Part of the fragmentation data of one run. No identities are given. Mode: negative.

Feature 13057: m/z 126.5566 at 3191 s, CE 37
- (126.905 100)
- (127.048 1)

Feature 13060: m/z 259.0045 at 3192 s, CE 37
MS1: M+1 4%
- (71.504 100)
- (75.009 32)
- (78.276 23)
- (50.484 22)
- (59.071 22)
- (103.851 21)
- (64.557 20)

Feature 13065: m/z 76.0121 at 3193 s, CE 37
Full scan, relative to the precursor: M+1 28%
- (76.012 100)
- (73.997 11)

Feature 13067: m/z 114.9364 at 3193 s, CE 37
- (114.936 100)
- (72.127 3)
- (108.387 3)
- (72.124 3)
- (90.802 2)
- (78.153 2)
- (67.909 2)
- (56.175 2)

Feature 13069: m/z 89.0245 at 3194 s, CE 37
- (89.025 100)
- (78.262 18)
- (62.594 17)
- (52.108 16)
- (51.664 16)
- (68.552 15)
- (79.793 15)
- (65.804 15)

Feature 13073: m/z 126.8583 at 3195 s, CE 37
- (126.905 100)
- (127.049 1)

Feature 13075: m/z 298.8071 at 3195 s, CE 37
- (126.905 100)
- (72.425 21)
- (104.908 16)
- (69.117 16)
- (159.304 16)
- (172.244 15)
- (216.599 14)
- (54.236 13)
- (107.256 13)
- (71.563 13)
- (64.515 13)
- (132.936 13)
- (61.882 12)

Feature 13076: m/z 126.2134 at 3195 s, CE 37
- (126.217 100)
- (72.523 40)
- (108.013 27)
- (52.393 21)
- (61.862 20)

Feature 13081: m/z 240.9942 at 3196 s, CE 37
- (75.009 100)
- (92.110 9)
- (63.543 8)
- (112.717 7)
- (81.469 7)
- (131.115 7)
- (50.377 7)
- (92.712 6)

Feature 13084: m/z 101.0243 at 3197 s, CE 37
- (84.951 100)

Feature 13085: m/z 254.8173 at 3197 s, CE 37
- (126.905 100)
- (254.817 11)
- (234.316 2)
- (52.813 2)
- (122.854 2)

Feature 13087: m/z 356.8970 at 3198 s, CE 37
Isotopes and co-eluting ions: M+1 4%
- (126.905 100)
- (70.879 3)

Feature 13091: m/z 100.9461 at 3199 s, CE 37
- (100.946 100)
- (84.951 4)

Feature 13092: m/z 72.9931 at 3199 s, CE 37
- (72.993 100)
- (67.957 11)

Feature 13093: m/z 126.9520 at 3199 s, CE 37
- (126.905 100)
- (127.051 1)

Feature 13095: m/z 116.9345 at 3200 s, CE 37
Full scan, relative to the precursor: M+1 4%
- (116.935 100)
- (73.030 35)
- (66.893 4)

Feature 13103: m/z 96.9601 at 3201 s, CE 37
- (96.960 100)
- (72.723 4)
- (79.957 3)
- (58.080 3)

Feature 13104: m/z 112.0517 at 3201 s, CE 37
- (112.052 100)
- (72.157 14)
- (80.933 12)

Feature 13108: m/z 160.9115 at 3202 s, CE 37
- (160.912 100)
- (72.632 19)
- (133.605 11)
- (95.571 11)
- (87.715 9)
- (73.148 9)

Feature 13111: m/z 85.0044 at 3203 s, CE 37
- (85.004 100)
- (71.328 23)
- (64.031 5)
- (71.331 5)
- (58.749 5)
- (71.051 4)

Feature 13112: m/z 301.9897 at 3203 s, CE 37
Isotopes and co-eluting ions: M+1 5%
- (126.905 100)
- (71.967 14)
- (50.398 4)
- (73.303 4)
- (196.432 4)
- (149.499 4)
- (51.778 4)
- (151.628 4)
- (62.224 3)
- (50.896 3)
- (62.183 3)
- (60.692 3)
- (56.260 3)

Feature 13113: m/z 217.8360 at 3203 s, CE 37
- (217.836 100)
- (126.905 51)
- (69.755 4)
- (93.703 4)
- (135.718 4)
- (58.137 3)
- (185.569 3)
- (119.002 3)
- (81.182 3)

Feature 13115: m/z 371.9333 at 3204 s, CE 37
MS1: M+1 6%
- (126.905 100)

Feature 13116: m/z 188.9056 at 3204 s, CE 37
- (109.914 100)
- (135.890 94)
- (88.558 93)
- (95.789 92)
- (167.961 82)

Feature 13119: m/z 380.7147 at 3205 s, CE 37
- (126.905 100)
- (380.715 12)

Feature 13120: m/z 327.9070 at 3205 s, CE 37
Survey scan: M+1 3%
- (126.905 100)

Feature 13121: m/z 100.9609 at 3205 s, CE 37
- (84.951 100)

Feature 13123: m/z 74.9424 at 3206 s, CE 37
- (72.993 100)

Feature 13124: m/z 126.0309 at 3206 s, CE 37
- (72.819 100)
- (126.031 77)
- (96.229 67)
- (68.834 61)
- (54.943 57)
- (72.569 56)
- (81.261 54)
- (64.609 53)

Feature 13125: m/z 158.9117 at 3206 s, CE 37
- (158.912 100)
- (120.594 10)
- (106.508 10)
- (53.639 10)
- (61.710 10)
- (91.158 9)
- (66.003 9)

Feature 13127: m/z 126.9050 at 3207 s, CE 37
- (126.905 100)

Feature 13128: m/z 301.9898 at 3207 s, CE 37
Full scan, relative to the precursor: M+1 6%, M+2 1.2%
- (126.905 100)
- (102.056 4)
- (174.077 1)
- (71.016 1)

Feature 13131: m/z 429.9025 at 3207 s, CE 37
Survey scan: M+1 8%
- (126.905 100)
- (71.529 6)
- (164.720 2)
- (52.192 2)
- (365.224 2)
- (85.394 2)

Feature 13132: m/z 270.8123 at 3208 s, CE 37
- (126.905 100)
- (270.813 3)

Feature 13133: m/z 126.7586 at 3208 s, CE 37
- (126.905 100)
- (127.051 1)

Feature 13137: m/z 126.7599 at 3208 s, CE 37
- (126.905 100)
- (127.047 1)

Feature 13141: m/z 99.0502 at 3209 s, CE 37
- (82.954 100)

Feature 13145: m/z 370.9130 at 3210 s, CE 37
- (126.905 100)
- (81.964 5)
- (129.399 5)
- (72.279 5)
- (75.746 5)
- (207.928 5)
- (108.716 4)

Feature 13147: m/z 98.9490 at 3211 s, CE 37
- (98.949 100)
- (82.954 5)

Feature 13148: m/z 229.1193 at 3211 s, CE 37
- (71.142 100)
- (85.029 33)
- (58.030 23)
- (111.981 20)
- (127.734 20)
- (69.801 18)
- (167.619 17)

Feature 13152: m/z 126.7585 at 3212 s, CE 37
- (126.905 100)

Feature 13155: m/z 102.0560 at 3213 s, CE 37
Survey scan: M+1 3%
- (102.056 100)
- (93.048 14)

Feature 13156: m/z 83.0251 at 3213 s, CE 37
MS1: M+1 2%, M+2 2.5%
- (83.025 100)
- (71.060 30)
- (55.508 5)
- (73.703 5)
- (62.187 5)

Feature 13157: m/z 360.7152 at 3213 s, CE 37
- (360.716 100)
- (126.905 74)
- (172.446 4)
- (65.553 3)
- (121.597 3)
- (80.039 3)
- (105.614 3)

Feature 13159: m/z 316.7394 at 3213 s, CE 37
- (316.740 100)
- (126.905 20)
- (204.020 2)
- (264.993 2)
- (286.289 2)
- (220.204 2)

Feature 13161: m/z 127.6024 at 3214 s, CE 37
- (98.338 100)
- (110.985 99)

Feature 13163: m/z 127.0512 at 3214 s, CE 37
- (126.905 100)

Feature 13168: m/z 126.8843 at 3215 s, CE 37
- (126.905 100)
- (127.049 1)

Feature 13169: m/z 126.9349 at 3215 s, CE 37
- (126.905 100)
- (127.050 1)

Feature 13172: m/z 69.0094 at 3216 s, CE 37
- (69.009 100)
- (68.996 25)

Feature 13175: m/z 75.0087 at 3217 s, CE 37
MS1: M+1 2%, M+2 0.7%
- (75.009 100)
- (72.993 7)

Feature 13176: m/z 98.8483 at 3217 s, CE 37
- (82.954 100)

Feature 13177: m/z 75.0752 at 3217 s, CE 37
- (72.993 100)
- (75.075 13)

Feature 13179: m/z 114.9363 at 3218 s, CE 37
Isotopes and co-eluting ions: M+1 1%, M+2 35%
- (114.936 100)
- (71.878 4)
- (102.554 2)
- (76.360 2)
- (57.374 2)
- (71.683 2)
- (66.648 2)
- (54.490 2)

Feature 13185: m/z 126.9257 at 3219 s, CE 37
- (126.905 100)

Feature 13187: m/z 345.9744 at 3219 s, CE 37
- (100.946 100)
- (71.798 12)
- (56.591 12)
- (71.522 12)
- (207.281 11)
- (62.384 10)
- (51.957 10)

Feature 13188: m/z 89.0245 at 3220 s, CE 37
- (89.025 100)
- (72.414 25)

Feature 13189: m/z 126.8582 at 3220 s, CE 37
- (126.905 100)

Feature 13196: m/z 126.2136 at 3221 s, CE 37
- (126.218 100)
- (72.416 66)

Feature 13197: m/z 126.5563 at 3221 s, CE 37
- (126.905 100)

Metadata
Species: Mus musculus
Mass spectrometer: Thermo Q Exactive Plus Orbitrap
Time: 60 min after glutamine
Treatment: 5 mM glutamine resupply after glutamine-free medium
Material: primary hepatocytes
Genotype: wild type
Sample: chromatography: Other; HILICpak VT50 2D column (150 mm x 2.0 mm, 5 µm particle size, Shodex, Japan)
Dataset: GLS2KO vs WT mouse hepatocytes
Accession: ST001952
